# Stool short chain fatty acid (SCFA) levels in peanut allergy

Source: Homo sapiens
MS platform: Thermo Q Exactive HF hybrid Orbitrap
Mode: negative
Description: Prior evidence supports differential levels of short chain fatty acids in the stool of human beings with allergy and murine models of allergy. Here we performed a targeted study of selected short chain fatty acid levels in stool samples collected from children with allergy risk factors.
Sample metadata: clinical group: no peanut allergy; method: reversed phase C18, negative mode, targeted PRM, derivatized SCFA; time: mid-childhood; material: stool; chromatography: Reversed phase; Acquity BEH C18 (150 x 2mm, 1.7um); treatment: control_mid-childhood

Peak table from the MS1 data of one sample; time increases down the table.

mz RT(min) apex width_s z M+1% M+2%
166.9072 8.66 5.4e3 6 - - -
336.8564 8.66 5.2e3 3 - - -
456.8623 8.66 5.1e3 14 - - -
196.9435 8.66 4.9e3 3 - - -
447.2220 8.66 2.2e4 9 - - -
187.8731 8.66 5.6e3 18 - - -
392.8469 8.66 5.2e3 9 - - -
191.1073 8.66 5.1e3 34 - - -
485.9951 8.67 9.8e3 4 - - -
301.9346 8.67 6.9e3 29 - - -
247.9626 8.67 6.1e3 39 - - -
330.8996 8.68 1.9e4 61 - - -
253.9038 8.68 4.8e3 7 - - -
475.8605 8.68 4.8e3 6 - - -
241.1324 8.69 1.1e4 2 - - -
391.8974 8.69 5.9e3 28 - - -
400.1884 8.69 5.6e3 2 - - -
254.9415 8.69 4.9e3 5 - - -
382.9121 8.70 4.8e3 4 - - -
174.9968 8.70 2.1e4 8 - - -
196.9215 8.70 1.1e4 59 - - -
199.8988 8.70 8.1e3 4 - - -
283.9472 8.70 6.3e3 40 - - -
235.9909 8.70 1.2e4 8 - - -
225.9156 8.70 6.7e3 53 - - -
418.8465 8.70 4.8e3 3 - - -
181.0162 8.71 9.8e3 7 - - -
324.9430 8.71 5.6e3 17 - - -
453.9271 8.71 5.2e3 38 - - -
416.8474 8.71 5.2e3 6 - - -
243.0112 8.71 5.2e3 8 - - -
198.0929 8.72 2.1e4 3 - - -
339.9111 8.73 7.3e3 26 - - -
239.1289 8.74 5.1e3 7 - - -
215.0096 8.74 2.2e4 2 - - -
166.0139 8.74 5.4e3 13 - - -
280.9385 8.74 5.0e3 7 - - -
386.1192 8.75 1.5e4 3 - - -
185.0062 8.75 6.7e3 6 - - -
336.8564 8.75 6.0e3 12 - - -
